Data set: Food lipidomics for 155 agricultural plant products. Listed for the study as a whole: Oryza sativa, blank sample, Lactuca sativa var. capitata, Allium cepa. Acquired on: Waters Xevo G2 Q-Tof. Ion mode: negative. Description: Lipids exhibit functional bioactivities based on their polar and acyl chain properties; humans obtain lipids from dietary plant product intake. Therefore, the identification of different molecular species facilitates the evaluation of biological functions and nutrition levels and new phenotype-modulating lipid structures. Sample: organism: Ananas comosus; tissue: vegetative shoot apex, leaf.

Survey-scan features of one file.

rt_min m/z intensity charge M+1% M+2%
8.14 146.964 2.8e2 - - -
8.14 182.835 2.6e2 - - -
8.15 219.848 6.4e2 - - -
8.15 219.844 4.9e2 - - -
8.15 973.798 2.4e2 - - -
8.15 734.472 2.0e2 - - -
8.16 697.482 8.2e2 - - -
8.16 669.448 5.2e2 - - -
8.16 1015.827 2.6e2 - - -
8.17 998.840 8.3e2 - - -
8.17 324.713 5.4e2 - - -
8.17 191.020 2.1e2 - - -
8.17 123.057 3.5e2 - - -
8.17 101.935 3.5e2 - - -
8.17 700.493 2.1e2 - - -
8.17 106.042 2.8e2 - - -
8.17 159.972 2.7e2 - - -
8.18 136.052 3.4e2 - - -
8.18 861.827 3.2e2 - - -
8.18 756.449 1.9e2 - - -
8.19 111.012 3.7e2 - - -
8.19 999.831 3.3e2 - - -
8.19 148.041 3.1e2 - - -
8.19 988.809 2.1e2 - - -
8.19 318.716 2.0e2 - - -
8.19 115.003 2.7e2 - - -
8.20 977.785 3.0e2 - - -
8.20 130.039 2.1e2 - - -
8.20 1120.903 2.9e2 - - -
8.20 162.891 2.3e2 - - -
8.20 695.471 7.9e2 - - -
8.20 146.880 3.3e2 - - -
8.20 137.035 3.3e2 - - -
8.21 975.781 8.4e2 - - -
8.21 197.807 7.4e2 - - -
8.21 146.967 1.9e2 - - -
8.22 693.459 3.1e2 - - -
8.22 139.009 2.1e2 - - -
8.23 107.025 2.6e2 - - -
8.23 700.510 1.9e2 - - -
8.23 699.494 7.0e2 - - -
8.23 734.458 3.5e2 - - -
8.23 672.465 8.4e2 - - -
8.23 669.462 4.6e2 - - -
8.24 124.052 3.0e2 - - -
8.24 952.779 2.7e2 - - -
8.24 758.485 2.4e2 - - -
8.24 197.810 7.2e2 - - -
8.24 697.495 6.0e2 - - -
8.24 976.789 3.3e2 - - -
8.25 159.977 4.6e2 - - -
8.25 696.476 6.9e2 - - -
8.25 300.201 4.2e2 - - -
8.25 322.716 3.7e2 - - -
8.25 191.024 2.7e2 - - -
8.25 136.052 2.1e2 - - -
8.26 987.819 3.3e2 - - -
8.26 101.934 3.2e2 - - -
8.26 1146.918 3.2e2 - - -
8.26 134.036 2.6e2 - - -
8.26 187.944 2.2e2 - - -
8.26 199.805 5.2e2 - - -
8.27 985.797 6.8e2 - - -
8.27 119.026 2.2e2 - - -
8.28 106.040 4.1e2 - - -
8.28 219.842 3.7e2 - - -
8.28 700.488 3.2e2 - - -
8.29 758.464 2.7e2 - - -
8.29 146.968 2.6e2 - - -
8.30 669.616 4.1e2 - - -
8.30 1269.999 2.4e2 - - -
8.30 673.483 8.7e2 - - -
8.30 109.040 8.3e2 - - -
8.30 199.804 5.1e2 - - -
8.30 953.790 4.6e2 - - -
8.30 319.222 3.6e2 - - -
8.30 221.894 3.3e2 - - -
8.31 146.879 2.0e2 - - -
8.31 1267.985 5.3e2 1 45 -
8.31 625.576 2.6e2 - - -
8.31 975.791 2.0e2 - - -
8.31 942.777 1.9e2 - - -
8.31 1145.921 4.9e2 1 41 -
8.31 987.824 2.8e2 - - -
8.32 672.476 4.4e2 - - -
8.32 1293.987 2.6e2 - - -
8.32 672.463 4.7e2 - - -
8.32 968.783 3.7e2 - - -
8.33 144.880 6.4e2 - - -
8.33 121.044 2.7e2 - - -
8.33 146.969 2.5e2 - - -
8.33 293.179 2.0e2 - - -
8.33 318.723 2.0e2 - - -
8.33 944.757 3.0e2 - - -
8.33 115.920 1.9e2 - - -
8.33 162.840 2.1e2 - - -
8.34 159.979 4.0e2 - - -
8.35 137.036 2.1e2 - - -
8.35 670.451 2.0e2 - - -
8.35 696.471 3.5e2 - - -
8.36 324.718 3.1e2 - - -
8.36 150.064 2.8e2 - - -
8.36 115.006 2.4e2 - - -
8.37 219.848 3.6e2 - - -
8.37 669.451 3.5e2 - - -
8.37 674.489 2.4e2 - - -
8.37 1146.935 2.2e2 - - -
8.38 133.015 4.1e2 - - -
8.39 941.762 7.8e2 - - -
8.39 942.746 3.6e2 - - -
8.39 669.617 2.9e2 - - -
8.39 160.842 1.9e2 - - -
8.39 221.839 6.5e2 - - -
8.39 107.025 2.0e2 - - -
8.39 668.604 7.0e2 - - -
8.40 669.458 4.0e2 - - -
8.40 101.934 3.1e2 - - -
8.40 144.884 4.8e2 - - -
8.40 700.499 3.8e2 - - -
8.41 968.781 5.9e2 - - -
8.41 698.495 3.4e2 - - -
8.41 941.753 7.6e2 - - -
8.42 1001.813 5.9e2 - - -
8.42 142.882 4.7e2 - - -
8.42 286.752 3.0e2 - - -
8.42 616.615 6.6e2 - - -
8.42 757.456 3.3e2 - - -
8.42 944.754 2.1e2 - - -
8.43 989.797 6.6e2 - - -
8.43 318.716 2.3e2 - - -
8.43 320.721 3.7e2 - - -
8.43 226.902 2.2e2 - - -
8.44 133.014 6.2e2 - - -
8.44 106.044 2.0e2 - - -
8.44 1016.815 3.9e2 1 36 -
8.44 667.605 3.1e2 - - -
8.44 669.445 2.4e2 - - -
8.45 299.202 8.6e2 - - -
8.45 699.502 2.4e2 - - -
8.45 617.620 2.3e2 - - -
8.46 169.878 2.5e2 - - -
8.47 133.011 6.3e2 - - -
8.47 134.035 3.1e2 - - -
8.47 700.501 3.0e2 - - -
8.47 136.053 2.5e2 - - -
8.47 199.805 7.8e2 - - -
8.47 137.008 3.0e2 - - -
8.47 121.042 2.2e2 - - -
8.47 1017.813 3.9e2 - - -
8.47 699.508 3.1e2 - - -
8.47 693.445 2.8e2 - - -
8.47 115.006 2.6e2 - - -
8.47 674.492 2.3e2 - - -
8.48 616.606 7.6e2 - - -
8.48 243.953 2.2e2 - - -
8.48 991.808 2.2e2 - - -
8.48 139.006 4.7e2 - - -
8.48 146.965 2.8e2 - - -
8.48 130.993 2.0e2 - - -
8.48 173.010 2.0e2 - - -
8.49 106.041 2.7e2 - - -
8.50 733.704 6.8e2 1 52 -
8.50 783.594 5.9e2 - - -
8.50 123.054 3.1e2 - - -
8.50 299.199 7.7e2 - - -
8.50 142.878 3.1e2 - - -
8.50 322.717 2.8e2 - - -
8.51 115.004 4.6e2 - - -
8.51 319.230 2.7e2 - - -
8.52 999.835 5.4e2 - - -
8.52 257.818 5.0e2 - - -
8.52 699.494 2.5e2 - - -
8.52 324.715 2.1e2 - - -
8.52 133.017 5.9e2 - - -
8.53 148.053 2.8e2 - - -
8.53 219.846 2.5e2 - - -
8.53 182.843 2.3e2 - - -
8.54 146.965 4.7e2 - - -
8.54 144.882 4.6e2 - - -
8.54 101.934 2.8e2 - - -
8.54 159.979 3.4e2 - - -
8.54 674.484 3.1e2 - - -
8.55 195.812 5.8e2 - - -
8.55 142.879 4.0e2 - - -
8.55 300.208 2.7e2 - - -
8.56 133.011 7.1e2 - - -
8.56 300.202 2.6e2 - - -
8.56 197.806 7.4e2 - - -
8.56 699.479 5.9e2 - - -
8.56 698.489 2.7e2 - - -
8.57 219.848 6.1e2 - - -
8.57 199.804 5.8e2 - - -
8.57 695.465 5.1e2 - - -
8.58 1026.868 3.3e2 - - -
8.58 257.818 2.7e2 - - -
8.58 187.940 2.5e2 - - -
8.59 299.202 7.8e2 - - -
8.59 817.688 3.0e2 - - -
8.59 1026.880 2.7e2 - - -
8.59 159.973 2.1e2 - - -
8.59 673.489 6.1e2 - - -
8.60 142.883 4.7e2 - - -
8.60 138.021 2.4e2 - - -
8.60 1297.028 2.2e2 - - -
8.61 195.813 7.1e2 - - -
8.61 672.472 4.3e2 - - -
8.61 107.024 2.6e2 - - -
8.61 969.799 3.8e2 - - -
8.61 318.723 3.5e2 - - -
8.61 137.036 2.9e2 - - -
8.62 124.050 3.0e2 - - -
8.62 255.821 5.0e2 - - -
8.63 106.040 2.8e2 - - -
8.63 951.781 1.9e2 - - -
8.64 322.716 5.3e2 - - -
8.64 969.788 3.0e2 - - -
8.64 182.837 1.9e2 - - -
8.64 115.007 4.3e2 - - -
8.65 693.458 3.0e2 - - -
8.65 197.807 8.0e2 - - -
8.65 996.804 2.2e2 - - -
8.65 142.888 2.1e2 - - -
8.66 699.514 4.2e2 - - -
8.66 116.026 2.6e2 - - -
8.66 162.896 2.5e2 - - -
8.66 1013.847 3.3e2 - - -
8.66 221.839 2.5e2 - - -
8.66 231.934 2.4e2 - - -
8.67 115.002 2.4e2 - - -
8.67 699.499 3.7e2 - - -
8.67 696.470 3.6e2 - - -
8.67 144.883 6.0e2 - - -
8.68 695.464 8.4e2 - - -
8.68 697.476 5.0e2 - - -
8.68 1013.826 3.7e2 - - -
8.68 101.933 3.1e2 - - -
8.68 120.053 1.9e2 - - -
8.69 197.809 8.0e2 - - -
8.69 674.485 2.7e2 - - -
8.70 672.454 5.1e2 - - -
8.70 699.484 4.0e2 - - -
8.70 299.207 7.3e2 - - -
8.70 669.442 4.6e2 - - -
8.70 195.814 4.5e2 - - -
8.70 182.835 2.3e2 - - -
8.70 758.438 2.0e2 - - -
8.71 221.841 4.7e2 - - -
8.71 107.023 2.6e2 - - -
8.71 133.011 2.3e2 - - -
8.71 697.485 6.1e2 - - -
8.71 969.798 2.7e2 - - -
8.72 318.722 2.5e2 - - -
8.72 324.710 2.4e2 - - -
8.73 319.226 6.3e2 - - -
8.73 219.849 4.9e2 - - -
8.73 322.715 4.2e2 - - -
8.73 123.055 3.4e2 - - -
8.73 115.007 2.1e2 - - -
8.73 996.807 4.5e2 1 81 -
8.74 146.967 4.7e2 - - -
8.74 1013.844 4.7e2 - - -
8.74 148.051 3.8e2 - - -
8.74 109.042 8.3e2 - - -
8.74 137.032 3.5e2 - - -
8.76 257.823 2.3e2 - - -
8.76 121.042 2.7e2 - - -
8.76 324.716 2.6e2 - - -
8.76 157.928 2.6e2 - - -
8.77 722.657 7.6e2 - - -
8.77 195.813 8.3e2 - - -
8.77 669.449 4.4e2 - - -
8.77 187.941 2.6e2 - - -
8.78 199.804 4.1e2 - - -
8.78 101.933 2.9e2 - - -
8.78 344.196 1.9e2 - - -
8.78 159.978 3.6e2 - - -
8.78 142.887 3.2e2 - - -
8.78 723.659 2.8e2 - - -
8.78 182.839 2.6e2 - - -
8.78 696.459 2.8e2 - - -
8.79 674.479 3.4e2 - - -
8.79 124.054 2.8e2 - - -
8.79 137.038 2.6e2 - - -
8.79 136.048 2.5e2 - - -
8.80 695.631 6.0e2 - - -
8.80 146.965 2.8e2 - - -
8.80 1093.803 2.3e2 - - -
8.80 159.983 1.9e2 - - -
8.80 109.038 7.0e2 - - -
8.80 300.207 3.9e2 - - -
8.81 698.482 4.6e2 - - -
8.81 221.844 3.1e2 - - -
8.81 106.041 4.7e2 - - -
8.82 133.016 6.1e2 - - -
8.82 619.633 4.0e2 - - -
8.82 159.976 2.5e2 - - -
8.82 996.798 8.1e2 - - -
8.83 972.777 3.0e2 - - -
8.83 101.935 2.2e2 - - -
8.83 981.809 6.5e2 - - -
8.83 673.484 4.1e2 - - -
8.83 257.824 2.5e2 - - -
8.84 997.816 5.4e2 - - -
8.84 697.470 4.8e2 - - -
8.84 969.789 7.6e2 1 43 67
8.84 146.968 5.2e2 - - -
8.84 255.822 2.6e2 - - -
8.84 693.447 2.3e2 - - -
8.85 257.819 2.4e2 - - -
8.85 591.610 6.1e2 - - -
8.85 146.964 4.4e2 - - -
8.85 674.475 2.5e2 - - -
8.85 138.021 2.4e2 - - -
8.86 195.811 8.1e2 - - -
8.86 981.819 4.1e2 - - -
8.86 320.716 4.7e2 - - -
8.86 199.809 2.8e2 - - -
8.86 324.713 5.7e2 - - -
8.86 231.935 3.4e2 - - -
8.88 673.473 6.5e2 - - -
8.88 219.846 6.3e2 - - -
8.88 315.197 2.2e2 - - -
8.88 137.036 2.0e2 - - -
8.88 672.474 4.9e2 - - -
8.88 592.612 3.3e2 - - -
8.89 669.443 3.7e2 - - -
8.89 182.836 6.5e2 - - -
8.89 199.804 3.7e2 - - -
8.89 159.977 3.0e2 - - -
8.89 318.717 2.0e2 - - -
8.90 138.019 4.1e2 - - -
8.90 130.040 2.0e2 - - -
8.91 107.025 3.0e2 - - -
8.91 695.465 6.8e2 - - -
8.92 695.455 6.3e2 - - -
8.92 697.489 5.3e2 - - -
8.92 146.973 3.8e2 - - -
8.92 758.457 2.0e2 - - -
8.93 979.831 5.3e2 - - -
8.93 672.469 4.3e2 - - -
8.93 672.460 4.4e2 - - -
8.93 255.825 3.8e2 - - -
8.93 142.879 3.2e2 - - -
8.93 1028.861 2.2e2 - - -
8.93 197.806 7.3e2 - - -
8.93 699.501 4.1e2 - - -
8.94 322.710 4.6e2 - - -
8.94 187.944 2.1e2 - - -
8.94 674.477 3.9e2 - - -
8.94 191.021 3.2e2 - - -
8.95 159.975 4.0e2 - - -
8.95 136.051 1.9e2 - - -
8.96 761.733 6.2e2 - - -
8.96 123.054 2.6e2 - - -
8.96 696.457 2.6e2 - - -
8.97 116.927 1.9e2 - - -
8.97 115.004 2.6e2 - - -
8.98 695.457 6.0e2 - - -
8.98 101.934 5.5e2 - - -
8.98 144.881 5.1e2 - - -
8.98 324.707 2.4e2 - - -
8.98 146.880 3.0e2 - - -
8.98 106.040 1.9e2 - - -
8.98 673.483 6.4e2 - - -
8.98 142.884 5.3e2 - - -
8.99 199.809 2.9e2 - - -
8.99 762.735 4.1e2 - - -
9.00 698.493 4.2e2 - - -
9.00 300.199 3.0e2 - - -
9.01 187.940 5.4e2 - - -
9.01 146.963 4.4e2 - - -
9.01 127.050 2.1e2 - - -
9.01 695.465 6.7e2 - - -
9.01 195.812 6.6e2 - - -
9.01 322.716 4.6e2 - - -
9.01 136.051 2.9e2 - - -
9.01 979.824 2.0e2 - - -
9.02 255.822 2.7e2 - - -
9.02 101.933 3.8e2 - - -
9.03 697.484 4.3e2 1 55 -
9.03 670.447 3.9e2 - - -
9.03 130.042 2.0e2 - - -
9.04 219.843 4.4e2 - - -
9.04 674.481 3.4e2 - - -
9.04 322.722 5.6e2 - - -
9.04 144.884 5.1e2 - - -
9.05 139.052 2.0e2 - - -
9.05 162.889 2.9e2 - - -
9.05 115.004 2.3e2 - - -
9.05 124.055 2.3e2 - - -
9.06 137.035 2.8e2 - - -
9.06 485.277 1.9e2 - - -
9.07 672.467 7.1e2 - - -
9.07 197.810 6.5e2 - - -
9.07 133.050 3.0e2 - - -
9.07 758.469 3.1e2 - - -
9.08 669.455 2.3e2 - - -
9.08 187.945 2.3e2 - - -
9.08 122.035 2.0e2 - - -
9.08 142.882 6.0e2 - - -
